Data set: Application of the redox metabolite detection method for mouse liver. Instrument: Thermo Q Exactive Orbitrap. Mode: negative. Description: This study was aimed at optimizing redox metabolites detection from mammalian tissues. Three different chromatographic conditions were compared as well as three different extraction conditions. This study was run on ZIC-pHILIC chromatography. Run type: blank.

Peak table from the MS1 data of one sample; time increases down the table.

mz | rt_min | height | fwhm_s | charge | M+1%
140.035 | 6.92 | 1.5e4 | 8 | - | -
125.024 | 6.94 | 2.1e4 | 17 | - | -
236.174 | 6.94 | 2.0e4 | 8 | - | -
212.075 | 6.94 | 1.9e4 | 21 | - | -
279.907 | 6.94 | 1.7e4 | 9 | - | -
456.834 | 6.94 | 1.7e4 | 3 | - | -
235.134 | 6.94 | 1.7e4 | 6 | - | -
376.862 | 6.94 | 1.6e4 | 5 | - | -
163.040 | 6.94 | 1.6e4 | 11 | - | -
260.918 | 6.94 | 1.4e4 | 11 | - | -
160.970 | 6.94 | 1.2e4 | 11 | - | -
355.187 | 6.94 | 1.2e4 | 5 | - | -
114.936 | 6.97 | 2.3e4 | 45 | - | -
197.097 | 6.97 | 2.0e4 | 20 | - | -
180.989 | 6.97 | 2.0e4 | 27 | - | -
113.097 | 6.97 | 1.9e4 | 20 | - | -
97.030 | 6.97 | 1.8e4 | 45 | - | -
288.887 | 6.97 | 1.2e4 | 8 | - | -
162.093 | 7.00 | 2.0e4 | 39 | - | -
77.970 | 7.00 | 1.8e4 | 33 | - | -
155.947 | 7.00 | 1.8e4 | 24 | - | -
241.057 | 7.00 | 1.7e4 | 6 | - | -
85.004 | 7.00 | 1.5e4 | 17 | - | -
211.145 | 7.00 | 1.3e4 | 8 | - | -
421.227 | 7.00 | 1.3e4 | 15 | - | -
116.072 | 7.00 | 1.3e4 | 9 | - | -
291.895 | 7.00 | 1.1e4 | 4 | - | -
163.077 | 7.02 | 1.6e4 | 12 | - | -
123.056 | 7.05 | 2.3e4 | 41 | - | -
125.097 | 7.05 | 1.9e4 | 48 | - | -
293.143 | 7.05 | 1.6e4 | 8 | - | -
251.165 | 7.05 | 1.6e4 | 9 | - | -
173.118 | 7.05 | 1.6e4 | 9 | - | -
139.015 | 7.05 | 1.5e4 | 9 | - | -
153.056 | 7.05 | 1.4e4 | 6 | - | -
307.265 | 7.05 | 1.4e4 | 5 | - | -
191.129 | 7.05 | 1.3e4 | 8 | - | -
275.935 | 7.05 | 1.3e4 | 8 | - | -
250.948 | 7.07 | 1.7e4 | 5 | - | -
168.050 | 7.07 | 1.6e4 | 11 | - | -
313.079 | 7.07 | 1.6e4 | 16 | - | -
213.015 | 7.07 | 1.3e4 | 6 | - | -
327.190 | 7.07 | 1.3e4 | 6 | - | -
251.202 | 7.07 | 1.3e4 | 15 | - | -
285.271 | 7.07 | 1.2e4 | 8 | - | -
83.014 | 7.07 | 1.1e4 | 11 | - | -
248.973 | 7.07 | 1.1e4 | 5 | - | -
394.966 | 7.09 | 2.2e4 | 3 | - | -
192.103 | 7.10 | 2.2e4 | 20 | - | -
125.900 | 7.10 | 1.9e4 | 12 | - | -
137.987 | 7.10 | 1.8e4 | 21 | - | -
130.096 | 7.10 | 1.5e4 | 6 | - | -
341.115 | 7.10 | 1.4e4 | 7 | - | -
167.058 | 7.12 | 1.8e4 | 17 | - | -
140.035 | 7.12 | 1.7e4 | 6 | - | -
212.075 | 7.12 | 1.7e4 | 9 | - | -
464.991 | 7.12 | 1.4e4 | 17 | - | -
213.150 | 7.12 | 1.4e4 | 14 | - | -
297.280 | 7.12 | 1.3e4 | 8 | - | -
254.906 | 7.12 | 1.3e4 | 5 | - | -
526.818 | 7.12 | 1.1e4 | 9 | - | -
137.941 | 7.15 | 2.0e4 | 6 | - | -
380.863 | 7.15 | 1.9e4 | 10 | - | -
262.153 | 7.15 | 1.9e4 | 11 | - | -
139.077 | 7.15 | 1.6e4 | 15 | - | -
130.051 | 7.15 | 1.5e4 | 6 | - | -
132.868 | 7.15 | 1.5e4 | 9 | - | -
188.093 | 7.15 | 1.4e4 | 14 | - | -
145.087 | 7.17 | 1.8e4 | 65 | - | -
201.077 | 7.17 | 1.3e4 | 12 | - | -
315.058 | 7.17 | 1.1e4 | 8 | - | -
234.150 | 7.17 | 1.1e4 | 6 | - | -
291.160 | 7.19 | 1.5e4 | 29 | - | -
191.108 | 7.20 | 2.0e4 | 9 | - | -
166.015 | 7.20 | 2.0e4 | 17 | - | -
307.265 | 7.20 | 1.6e4 | 5 | - | -
506.832 | 7.20 | 1.6e4 | 5 | - | -
173.046 | 7.20 | 1.5e4 | 9 | - | -
335.901 | 7.20 | 1.3e4 | 6 | - | -
273.917 | 7.20 | 1.1e4 | 3 | - | -
372.067 | 7.22 | 1.9e4 | 9 | - | -
186.115 | 7.22 | 1.5e4 | 23 | - | -
359.892 | 7.25 | 1.9e4 | 6 | - | -
206.163 | 7.25 | 1.7e4 | 30 | - | -
410.825 | 7.25 | 1.5e4 | 12 | - | -
239.129 | 7.25 | 1.2e4 | 3 | - | -
162.020 | 7.25 | 1.2e4 | 9 | - | -
381.232 | 7.27 | 1.8e4 | 7 | - | -
167.071 | 7.27 | 1.6e4 | 9 | - | -
211.145 | 7.27 | 1.5e4 | 8 | - | -
254.919 | 7.27 | 1.5e4 | 8 | - | -
236.096 | 7.27 | 1.4e4 | 17 | - | -
137.987 | 7.30 | 2.4e4 | 11 | - | -
132.868 | 7.30 | 2.1e4 | 6 | - | -
352.895 | 7.30 | 1.7e4 | 14 | - | -
180.034 | 7.30 | 1.6e4 | 32 | - | -
144.067 | 7.30 | 1.3e4 | 6 | - | -
224.028 | 7.32 | 1.6e4 | 38 | - | -
355.188 | 7.32 | 1.3e4 | 18 | - | -
297.280 | 7.32 | 1.2e4 | 15 | - | -
179.056 | 7.35 | 2.3e4 | 36 | - | -
143.035 | 7.35 | 2.2e4 | 18 | - | -
130.051 | 7.35 | 1.7e4 | 12 | - | -
240.059 | 7.35 | 1.6e4 | 23 | - | -
310.902 | 7.35 | 1.3e4 | 9 | - | -
259.955 | 7.35 | 1.1e4 | 7 | - | -
109.030 | 7.35 | 1.1e4 | 6 | - | -
152.072 | 7.35 | 1.1e4 | 6 | - | -
86.025 | 7.35 | 1.1e4 | 11 | - | -
119.050 | 7.37 | 2.0e4 | 17 | - | -
225.150 | 7.37 | 1.8e4 | 16 | - | -
344.854 | 7.37 | 1.7e4 | 8 | - | -
288.887 | 7.37 | 1.7e4 | 3 | - | -
163.040 | 7.37 | 1.5e4 | 17 | - | -
250.152 | 7.37 | 1.3e4 | 9 | - | -
466.988 | 7.37 | 1.2e4 | 12 | - | -
187.061 | 7.40 | 2.2e4 | 27 | - | -
125.024 | 7.40 | 2.2e4 | 29 | - | -
114.020 | 7.40 | 2.2e4 | 39 | - | -
108.022 | 7.40 | 1.3e4 | 8 | - | -
125.900 | 7.40 | 1.3e4 | 11 | - | -
490.874 | 7.40 | 1.2e4 | 6 | - | -
436.830 | 7.40 | 1.1e4 | 8 | - | -
153.031 | 7.40 | 1.1e4 | 8 | - | -
394.966 | 7.42 | 1.8e4 | 8 | - | -
377.983 | 7.42 | 1.2e4 | 15 | - | -
506.832 | 7.42 | 1.2e4 | 6 | - | -
149.995 | 7.42 | 2.1e4 | 27 | - | -
77.970 | 7.42 | 1.9e4 | 8 | - | -
108.046 | 7.42 | 1.7e4 | 8 | - | -
178.934 | 7.42 | 1.6e4 | 12 | - | -
191.108 | 7.42 | 1.6e4 | 9 | - | -
166.015 | 7.42 | 1.6e4 | 9 | - | -
180.989 | 7.42 | 1.5e4 | 12 | - | -
85.004 | 7.42 | 1.3e4 | 17 | - | -
355.188 | 7.42 | 1.2e4 | 8 | - | -
139.040 | 7.42 | 1.2e4 | 6 | - | -
197.118 | 7.42 | 1.1e4 | 11 | - | -
280.207 | 7.45 | 2.0e4 | 24 | - | -
227.129 | 7.45 | 1.8e4 | 5 | - | -
113.097 | 7.45 | 1.6e4 | 6 | - | -
239.129 | 7.45 | 1.3e4 | 7 | - | -
295.228 | 7.45 | 1.1e4 | 5 | - | -
192.103 | 7.47 | 2.0e4 | 24 | - | -
167.038 | 7.47 | 2.0e4 | 24 | - | -
173.118 | 7.47 | 1.8e4 | 18 | - | -
352.895 | 7.47 | 1.6e4 | 9 | - | -
311.296 | 7.47 | 1.3e4 | 8 | - | -
139.015 | 7.47 | 1.2e4 | 6 | - | -
410.825 | 7.50 | 1.9e4 | 6 | - | -
221.155 | 7.50 | 1.5e4 | 4 | - | -
166.044 | 7.50 | 1.3e4 | 6 | - | -
94.977 | 7.52 | 2.0e4 | 15 | - | -
130.096 | 7.52 | 1.9e4 | 23 | - | -
376.862 | 7.52 | 1.7e4 | 15 | - | -
460.848 | 7.52 | 1.6e4 | 29 | - | -
456.834 | 7.52 | 1.5e4 | 9 | - | -
254.919 | 7.52 | 1.5e4 | 6 | - | -
126.020 | 7.52 | 1.3e4 | 15 | - | -
242.176 | 7.52 | 1.2e4 | 5 | - | -
137.941 | 7.55 | 1.9e4 | 24 | - | -
126.093 | 7.55 | 1.7e4 | 8 | - | -
163.077 | 7.55 | 1.6e4 | 48 | - | -
227.165 | 7.55 | 1.6e4 | 5 | - | -
347.886 | 7.55 | 1.2e4 | 5 | - | -
312.011 | 7.57 | 2.4e4 | 35 | - | -
292.891 | 7.57 | 1.8e4 | 11 | - | -
143.035 | 7.57 | 1.8e4 | 53 | - | -
295.138 | 7.57 | 1.5e4 | 6 | - | -
259.955 | 7.60 | 1.5e4 | 6 | - | -
213.150 | 7.60 | 1.4e4 | 20 | - | -
164.036 | 7.60 | 1.3e4 | 9 | - | -
158.976 | 7.60 | 1.1e4 | 12 | - | -
197.155 | 7.62 | 2.2e4 | 18 | - | -
212.075 | 7.62 | 1.6e4 | 38 | - | -
113.097 | 7.62 | 1.4e4 | 6 | - | -
315.058 | 7.62 | 1.3e4 | 15 | - | -
239.129 | 7.62 | 1.2e4 | 12 | - | -
394.863 | 7.62 | 1.1e4 | 5 | - | -
105.989 | 7.65 | 2.0e4 | 20 | - | -
139.077 | 7.65 | 1.5e4 | 36 | - | -
348.883 | 7.65 | 1.5e4 | 30 | - | -
275.935 | 7.65 | 1.4e4 | 8 | - | -
139.015 | 7.65 | 1.3e4 | 15 | - | -
236.105 | 7.65 | 1.2e4 | 8 | - | -
109.030 | 7.65 | 1.1e4 | 14 | - | -
381.233 | 7.65 | 1.1e4 | 6 | - | -
113.036 | 7.65 | 1.1e4 | 24 | - | -
126.020 | 7.65 | 1.1e4 | 6 | - | -
116.035 | 7.67 | 2.2e4 | 133 | - | -
377.983 | 7.67 | 1.5e4 | 3 | - | -
173.118 | 7.67 | 1.5e4 | 17 | - | -
183.139 | 7.67 | 1.5e4 | 12 | - | -
321.895 | 7.67 | 1.4e4 | 15 | - | -
168.050 | 7.67 | 1.3e4 | 9 | - | -
141.020 | 7.67 | 1.2e4 | 8 | - | -
286.923 | 7.70 | 1.8e4 | 6 | - | -
321.211 | 7.70 | 1.7e4 | 15 | - | -
310.902 | 7.70 | 1.2e4 | 20 | - | -
460.330 | 7.72 | 2.2e4 | 8 | - | -
155.947 | 7.72 | 2.1e4 | 15 | - | -
80.012 | 7.72 | 2.0e4 | 75 | - | -
290.029 | 7.72 | 1.7e4 | 5 | - | -
191.108 | 7.72 | 1.6e4 | 6 | - | -
173.046 | 7.72 | 1.3e4 | 6 | - | -
368.871 | 7.72 | 1.1e4 | 6 | - | -
123.009 | 7.75 | 1.7e4 | 44 | - | -
77.970 | 7.75 | 1.7e4 | 17 | - | -
126.093 | 7.75 | 1.6e4 | 6 | - | -
123.045 | 7.75 | 1.5e4 | 9 | - | -
113.097 | 7.75 | 1.4e4 | 6 | - | -
83.014 | 7.75 | 1.4e4 | 20 | - | -
292.192 | 7.75 | 1.4e4 | 9 | - | -
466.988 | 7.75 | 1.4e4 | 5 | - | -
163.040 | 7.75 | 1.4e4 | 18 | - | -
94.030 | 7.75 | 1.1e4 | 6 | - | -
125.025 | 7.77 | 2.0e4 | 35 | - | -
252.073 | 7.77 | 1.8e4 | 7 | - | -
233.924 | 7.77 | 1.6e4 | 6 | - | -
268.236 | 7.77 | 1.5e4 | 5 | - | -
101.981 | 7.77 | 1.3e4 | 6 | - | -
394.966 | 7.79 | 1.2e4 | 6 | - | -
136.974 | 7.80 | 2.1e4 | 26 | - | -
221.118 | 7.80 | 2.1e4 | 32 | - | -
251.165 | 7.80 | 1.8e4 | 9 | - | -
291.896 | 7.80 | 1.8e4 | 6 | - | -
134.865 | 7.80 | 1.7e4 | 15 | - | -
297.280 | 7.80 | 1.6e4 | 5 | - | -
359.892 | 7.80 | 1.4e4 | 11 | - | -
418.866 | 7.80 | 1.2e4 | 8 | - | -
166.044 | 7.80 | 1.2e4 | 15 | - | -
112.999 | 7.82 | 2.1e4 | 9 | - | -
336.870 | 7.82 | 2.0e4 | 5 | - | -
149.995 | 7.82 | 1.9e4 | 18 | - | -
221.155 | 7.82 | 1.7e4 | 5 | - | -
207.103 | 7.82 | 1.7e4 | 6 | - | -
169.135 | 7.82 | 1.6e4 | 11 | - | -
244.986 | 7.82 | 1.5e4 | 9 | - | -
211.146 | 7.82 | 1.5e4 | 8 | - | -
526.820 | 7.82 | 1.4e4 | 12 | - | -
305.249 | 7.82 | 1.3e4 | 8 | - | -
137.987 | 7.85 | 2.3e4 | 109 | - | -
194.906 | 7.85 | 1.5e4 | 6 | - | -
431.031 | 7.85 | 1.4e4 | 8 | - | -
207.139 | 7.87 | 2.4e4 | 103 | - | -
201.077 | 7.87 | 2.0e4 | 17 | - | -
108.046 | 7.87 | 1.8e4 | 6 | - | -
183.968 | 7.87 | 1.5e4 | 8 | - | -
109.029 | 7.87 | 1.3e4 | 12 | - | -
500.815 | 7.87 | 1.3e4 | 9 | - | -
254.907 | 7.87 | 1.3e4 | 6 | - | -
313.079 | 7.87 | 1.2e4 | 11 | - | -
109.041 | 7.90 | 2.0e4 | 48 | - | -
123.009 | 7.90 | 2.0e4 | 9 | - | -
331.000 | 7.90 | 1.8e4 | 6 | - | -
235.134 | 7.90 | 1.7e4 | 12 | - | -
254.919 | 7.90 | 1.5e4 | 12 | - | -
335.902 | 7.90 | 1.3e4 | 8 | - | -
213.150 | 7.93 | 1.7e4 | 21 | - | -
355.188 | 7.93 | 1.5e4 | 3 | - | -
197.155 | 7.95 | 2.0e4 | 14 | - | -
86.025 | 7.95 | 1.5e4 | 8 | - | -
166.051 | 7.95 | 1.5e4 | 15 | - | -
89.043 | 7.95 | 1.2e4 | 12 | - | -
247.931 | 7.95 | 1.2e4 | 15 | - | -
167.038 | 7.98 | 2.4e4 | 18 | - | -
166.015 | 7.98 | 1.9e4 | 17 | - | -
183.968 | 7.98 | 1.7e4 | 26 | - | -
240.059 | 7.98 | 1.4e4 | 6 | - | -
107.934 | 7.98 | 1.3e4 | 6 | - | -
305.249 | 7.98 | 1.2e4 | 5 | - | -
362.855 | 7.98 | 1.1e4 | 3 | - | -
211.134 | 8.00 | 2.3e4 | 115 | - | -
97.030 | 8.00 | 2.1e4 | 23 | - | -
94.977 | 8.00 | 2.1e4 | 20 | - | -
77.970 | 8.00 | 1.4e4 | 27 | - | -
142.051 | 8.00 | 1.4e4 | 8 | - | -
283.256 | 8.00 | 1.4e4 | 12 | - | -
126.020 | 8.00 | 1.4e4 | 8 | - | -
186.115 | 8.00 | 1.3e4 | 14 | - | -
187.134 | 8.00 | 1.2e4 | 8 | - | -
192.103 | 8.03 | 1.8e4 | 9 | - | -
197.097 | 8.03 | 1.4e4 | 11 | - | -
123.056 | 8.03 | 1.4e4 | 12 | - | -
291.895 | 8.03 | 1.3e4 | 21 | - | -
450.817 | 8.03 | 1.3e4 | 6 | - | -
465.305 | 8.03 | 1.3e4 | 8 | - | -
120.045 | 8.03 | 1.2e4 | 6 | - | -
221.155 | 8.05 | 2.0e4 | 5 | - | -
112.040 | 8.05 | 1.9e4 | 27 | - | -
191.108 | 8.05 | 1.7e4 | 14 | - | -
460.331 | 8.05 | 1.3e4 | 8 | - | -
522.322 | 8.05 | 1.3e4 | 6 | - | -
183.139 | 8.05 | 1.1e4 | 8 | - | -
169.051 | 8.08 | 1.6e4 | 6 | - | -
315.058 | 8.08 | 1.5e4 | 7 | - | -
108.046 | 8.08 | 1.5e4 | 15 | - | -
225.150 | 8.08 | 1.2e4 | 11 | - | -
418.867 | 8.08 | 1.2e4 | 6 | - | -
119.050 | 8.10 | 1.8e4 | 14 | - | -
259.932 | 8.10 | 1.4e4 | 8 | - | -
130.096 | 8.10 | 1.3e4 | 8 | - | -
223.077 | 8.13 | 1.5e4 | 17 | - | -
102.064 | 8.13 | 1.5e4 | 8 | - | -
134.865 | 8.13 | 1.3e4 | 18 | - | -
394.864 | 8.13 | 1.2e4 | 9 | - | -
466.989 | 8.13 | 1.1e4 | 15 | - | -
236.096 | 8.13 | 1.1e4 | 8 | - | -
368.871 | 8.15 | 1.2e4 | 14 | - | -
130.051 | 8.15 | 1.9e4 | 12 | - | -
238.128 | 8.15 | 1.8e4 | 14 | - | -
156.952 | 8.15 | 1.5e4 | 11 | - | -
83.014 | 8.15 | 1.3e4 | 15 | - | -
321.895 | 8.15 | 1.3e4 | 23 | - | -
227.165 | 8.15 | 1.3e4 | 6 | - | -
526.820 | 8.15 | 1.2e4 | 8 | - | -
114.936 | 8.18 | 1.5e4 | 6 | - | -
137.941 | 8.18 | 1.5e4 | 9 | - | -
178.096 | 8.18 | 1.4e4 | 6 | - | -
348.883 | 8.18 | 1.3e4 | 17 | - | -
252.073 | 8.18 | 1.3e4 | 9 | - | -
169.135 | 8.18 | 1.3e4 | 6 | - | -
414.847 | 8.18 | 1.3e4 | 12 | - | -
86.025 | 8.20 | 1.8e4 | 12 | - | -
297.917 | 8.20 | 1.6e4 | 34 | - | -
123.009 | 8.20 | 1.5e4 | 63 | - | -
166.051 | 8.20 | 1.4e4 | 23 | - | -
421.227 | 8.20 | 1.2e4 | 12 | - | -
192.103 | 8.23 | 2.1e4 | 15 | - | -
158.976 | 8.23 | 1.5e4 | 15 | - | -
248.927 | 8.23 | 1.4e4 | 6 | - | -
89.043 | 8.23 | 1.3e4 | 6 | - | -
506.832 | 8.23 | 1.3e4 | 5 | - | -
359.892 | 8.23 | 1.2e4 | 15 | - | -
241.057 | 8.23 | 1.2e4 | 11 | - | -
466.988 | 8.23 | 1.2e4 | 3 | - | -
212.075 | 8.25 | 2.0e4 | 29 | - | -
247.170 | 8.25 | 1.7e4 | 8 | - | -
376.862 | 8.25 | 1.7e4 | 26 | - | -
253.145 | 8.25 | 1.5e4 | 18 | - | -
278.882 | 8.25 | 1.4e4 | 6 | - | -
96.988 | 8.25 | 1.1e4 | 8 | - | -
97.030 | 8.28 | 2.1e4 | 12 | - | -
178.934 | 8.28 | 1.6e4 | 8 | - | -
299.914 | 8.28 | 1.6e4 | 8 | - | -
219.940 | 8.28 | 1.5e4 | 8 | - | -
126.020 | 8.28 | 1.4e4 | 11 | - | -
191.108 | 8.28 | 1.4e4 | 8 | - | -
186.115 | 8.28 | 1.4e4 | 11 | - | -
225.150 | 8.28 | 1.3e4 | 6 | - | -
450.817 | 8.30 | 1.2e4 | 12 | - | -
155.947 | 8.30 | 1.8e4 | 12 | - | -
321.211 | 8.30 | 1.5e4 | 6 | - | -
94.030 | 8.30 | 1.3e4 | 20 | - | -
366.941 | 8.30 | 1.2e4 | 5 | - | -
142.051 | 8.30 | 1.2e4 | 11 | - | -
109.030 | 8.30 | 1.2e4 | 6 | - | -
490.874 | 8.30 | 1.2e4 | 6 | - | -
83.014 | 8.30 | 1.1e4 | 8 | - | -
321.895 | 8.33 | 2.0e4 | 3 | - | -
179.056 | 8.33 | 2.0e4 | 45 | - | -
291.160 | 8.33 | 1.9e4 | 6 | - | -
165.997 | 8.33 | 1.9e4 | 8 | - | -
290.030 | 8.33 | 1.8e4 | 8 | - | -
113.097 | 8.33 | 1.5e4 | 9 | - | -
119.050 | 8.33 | 1.5e4 | 9 | - | -
267.144 | 8.33 | 1.4e4 | 5 | - | -
164.036 | 8.33 | 1.4e4 | 9 | - | -
359.892 | 8.33 | 1.4e4 | 4 | - | -
94.977 | 8.35 | 2.0e4 | 9 | - | -
140.036 | 8.35 | 2.0e4 | 11 | - | -
136.975 | 8.35 | 1.7e4 | 8 | - | -
183.139 | 8.35 | 1.7e4 | 17 | - | -
149.995 | 8.35 | 1.7e4 | 17 | - | -
247.912 | 8.35 | 1.5e4 | 5 | - | -
163.077 | 8.35 | 1.4e4 | 11 | - | -
313.079 | 8.35 | 1.4e4 | 14 | - | -
291.895 | 8.38 | 2.0e4 | 6 | - | -
412.849 | 8.38 | 1.5e4 | 5 | - | -
460.330 | 8.38 | 1.4e4 | 12 | - | -
166.066 | 8.38 | 1.3e4 | 26 | - | -
114.936 | 8.38 | 1.3e4 | 12 | - | -
456.835 | 8.38 | 1.2e4 | 29 | - | -
283.256 | 8.38 | 1.2e4 | 8 | - | -
394.966 | 8.40 | 2.1e4 | 6 | - | -
297.244 | 8.40 | 2.0e4 | 15 | - | -
170.082 | 8.40 | 1.3e4 | 21 | - | -
308.883 | 8.40 | 1.2e4 | 5 | - | -
155.947 | 8.43 | 1.7e4 | 11 | - | -
450.818 | 8.43 | 1.6e4 | 5 | - | -
166.044 | 8.43 | 1.5e4 | 11 | - | -
219.940 | 8.43 | 1.3e4 | 17 | - | -
247.931 | 8.43 | 1.2e4 | 17 | - | -
130.087 | 8.45 | 2.2e4 | 50 | - | -
406.903 | 8.45 | 2.1e4 | 11 | - | -
163.040 | 8.45 | 1.7e4 | 6 | - | -
77.970 | 8.45 | 1.5e4 | 30 | - | -
224.028 | 8.45 | 1.4e4 | 5 | - | -
134.865 | 8.45 | 1.2e4 | 8 | - | -
134.961 | 8.48 | 2.0e4 | 8 | - | -
